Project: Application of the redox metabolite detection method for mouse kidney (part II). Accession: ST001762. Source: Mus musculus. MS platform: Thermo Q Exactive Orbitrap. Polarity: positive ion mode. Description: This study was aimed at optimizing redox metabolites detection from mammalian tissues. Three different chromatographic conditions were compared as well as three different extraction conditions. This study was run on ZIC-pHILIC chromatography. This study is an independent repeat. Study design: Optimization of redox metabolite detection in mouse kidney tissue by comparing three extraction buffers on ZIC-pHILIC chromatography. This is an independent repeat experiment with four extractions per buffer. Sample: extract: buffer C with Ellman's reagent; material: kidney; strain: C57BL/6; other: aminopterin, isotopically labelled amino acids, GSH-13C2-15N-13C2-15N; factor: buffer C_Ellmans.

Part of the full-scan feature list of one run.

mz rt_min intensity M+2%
118.051 6.17 1.4e6 -
118.093 6.17 9.3e5 -
133.032 6.19 3.4e6 -
150.058 6.24 2.7e7 4
248.149 6.24 2.0e7 1
205.097 6.24 1.3e7 -
156.072 6.24 3.5e6 -
172.060 6.24 8.8e5 -
189.087 6.26 7.3e6 -
188.071 6.26 6.1e6 -
211.069 6.29 1.1e6 -
359.145 6.29 9.6e5 -
393.169 6.36 1.6e6 -
139.058 6.41 1.9e6 -
139.050 6.44 9.4e5 -
138.055 6.49 2.8e7 -
187.037 6.61 7.1e6 1
113.000 6.61 3.6e6 -
157.061 6.61 3.1e6 -
209.019 6.61 2.4e6 -
232.094 6.61 1.5e6 -
204.044 6.64 7.9e6 -
204.087 6.64 4.6e6 -
222.097 6.64 2.3e6 -
244.079 6.64 2.1e6 -
159.076 6.64 1.3e6 -
186.076 6.64 1.1e6 -
191.103 6.64 9.6e5 -
267.155 6.64 9.4e5 -
295.129 6.76 1.1e6 -
261.144 6.79 3.1e6 -
226.026 6.79 2.1e6 5
153.041 6.79 9.5e5 -
301.151 6.86 9.9e5 -
303.082 6.86 8.9e5 -
148.097 6.89 9.6e5 -
104.071 6.91 4.4e6 -
130.086 6.91 2.3e6 -
155.010 6.94 4.0e6 -
257.074 6.98 1.5e6 -
72.081 7.01 2.1e6 -
170.092 7.08 7.0e7 -
118.086 7.08 2.8e7 -
130.086 7.08 3.4e6 -
124.087 7.08 3.0e6 -
616.177 7.08 2.4e6 -
72.081 7.08 2.3e6 -
120.066 7.11 5.0e6 -
304.175 7.11 3.7e6 2
124.100 7.11 1.2e6 -
350.977 7.18 1.4e6 16
162.076 7.21 7.9e6 1
212.095 7.21 4.7e6 -
204.123 7.21 3.3e6 -
269.088 7.21 2.1e6 -
306.081 7.21 1.5e6 -
130.050 7.21 1.1e6 -
276.196 7.21 1.0e6 -
171.113 7.21 8.4e5 -
284.099 7.23 6.5e6 1
244.094 7.23 6.2e6 -
786.165 7.23 4.7e6 -
152.057 7.23 2.2e6 -
885.135 7.33 1.1e6 16
144.982 7.33 1.0e6 -
192.123 7.33 8.7e5 -
394.164 7.36 3.4e6 4
303.082 7.36 1.1e6 -
133.061 7.41 1.8e6 -
116.071 7.46 9.2e7 1
122.084 7.46 9.4e6 -
117.074 7.46 5.7e6 -
70.065 7.46 1.9e6 -
115.050 7.46 1.2e6 -
556.082 7.48 3.6e6 7
160.097 7.48 2.2e6 -
198.089 7.48 1.5e6 -
192.108 7.53 2.1e6 -
182.081 7.55 2.0e7 -
189.123 7.55 3.7e6 -
165.055 7.55 2.8e6 -
136.076 7.55 1.9e6 -
285.083 7.55 1.1e6 -
236.014 7.55 1.0e6 -
269.149 7.63 8.4e5 -
275.160 7.65 1.1e6 -
219.134 7.68 9.0e5 -
143.081 7.73 4.8e6 -
189.087 7.73 1.1e6 -
255.134 7.73 8.5e5 -
376.027 7.75 1.7e7 8
398.009 7.75 4.5e6 9
146.081 7.75 3.1e6 -
161.092 7.75 3.1e6 -
279.101 7.75 1.5e6 7
229.154 7.80 1.0e6 -
290.159 7.88 5.1e6 -
371.113 7.90 1.2e7 5
162.105 7.90 5.5e6 -
304.139 7.90 3.2e6 -
249.108 7.90 8.6e5 -
147.022 7.92 2.4e6 -
248.124 7.92 1.2e6 -
162.112 7.95 8.0e8 1
163.110 7.97 2.9e6 -
118.086 8.00 1.9e6 -
162.102 8.00 1.8e6 -
160.133 8.02 8.7e7 1
694.025 8.02 9.4e5 -
259.129 8.02 8.9e5 -
146.118 8.05 1.3e7 -
198.089 8.05 9.9e5 -
637.004 8.07 5.3e6 18
319.005 8.09 9.7e7 9
385.129 8.09 2.3e7 4
175.108 8.09 1.6e7 -
340.987 8.09 3.5e6 11
247.129 8.09 2.3e6 -
300.994 8.09 2.3e6 -
129.066 8.09 2.1e6 -
166.053 8.09 1.1e6 -
261.144 8.12 1.7e6 -
356.961 8.12 1.1e6 18
247.057 8.14 3.0e6 -
269.039 8.14 1.0e6 -
104.071 8.17 2.0e6 -
343.161 8.17 1.6e6 -
365.174 8.17 1.4e6 -
259.092 8.19 4.0e6 -
192.050 8.24 8.7e6 -
574.095 8.24 5.0e6 -
314.182 8.24 2.7e6 2
276.144 8.32 7.2e6 -
575.098 8.32 9.7e5 -
118.086 8.34 6.9e6 -
291.155 8.34 1.0e6 -
374.138 8.34 1.0e6 -
205.068 8.37 3.7e6 -
262.128 8.42 1.5e6 -
241.129 8.51 1.0e7 1
248.113 8.51 1.8e6 -
200.103 8.51 1.8e6 -
176.128 8.54 1.1e6 -
174.087 8.54 1.0e6 -
232.043 8.59 1.0e6 -
214.032 8.59 9.2e5 -
205.118 8.61 1.5e6 -
286.140 8.64 4.2e6 -
141.999 8.64 2.8e6 -
203.053 8.64 2.3e6 -
219.097 8.64 1.8e6 -
191.103 8.66 3.5e6 -
120.066 8.71 1.4e7 1
351.158 8.71 2.3e6 -
174.040 8.71 1.1e6 -
156.077 8.74 6.7e7 -
441.163 8.74 6.2e7 3
355.068 8.74 1.5e6 -
102.055 8.74 1.0e6 -
104.071 8.74 1.0e6 -
666.132 8.76 5.2e6 6
165.088 8.76 4.5e6 -
90.055 8.79 9.2e6 -
110.071 8.79 1.9e6 -
132.066 8.81 7.9e6 -
296.066 8.84 1.7e6 -
280.092 8.86 1.3e7 -
132.073 8.86 4.8e6 -
336.087 8.86 3.9e6 -
362.083 8.86 3.3e6 -
263.146 8.86 2.7e6 -
306.154 8.86 2.5e6 -
74.096 8.88 5.7e6 -
344.147 8.88 1.1e6 -
361.087 8.88 1.1e6 -
537.195 8.88 9.8e5 -
132.077 8.91 6.2e8 -
262.102 8.91 2.1e6 -
487.199 8.91 8.4e5 -
515.213 8.93 1.3e7 5
133.074 8.93 6.0e6 -
284.106 8.93 3.0e6 -
441.131 8.93 1.2e6 -
98.984 8.93 1.1e6 -
114.066 8.96 3.5e6 -
247.129 8.96 3.5e6 -
258.083 8.96 2.1e6 -
258.217 8.96 1.9e6 -
132.085 8.96 1.1e6 -
90.055 8.98 3.0e7 -
258.092 8.98 7.6e6 -
258.088 8.98 2.7e6 -
132.070 8.98 2.3e6 -
132.117 8.98 1.4e6 -
389.179 9.01 1.2e7 -
125.000 9.01 5.0e6 -
132.082 9.01 4.7e6 -
442.128 9.01 4.4e6 -
86.096 9.01 1.3e6 -
258.110 9.03 2.2e9 1
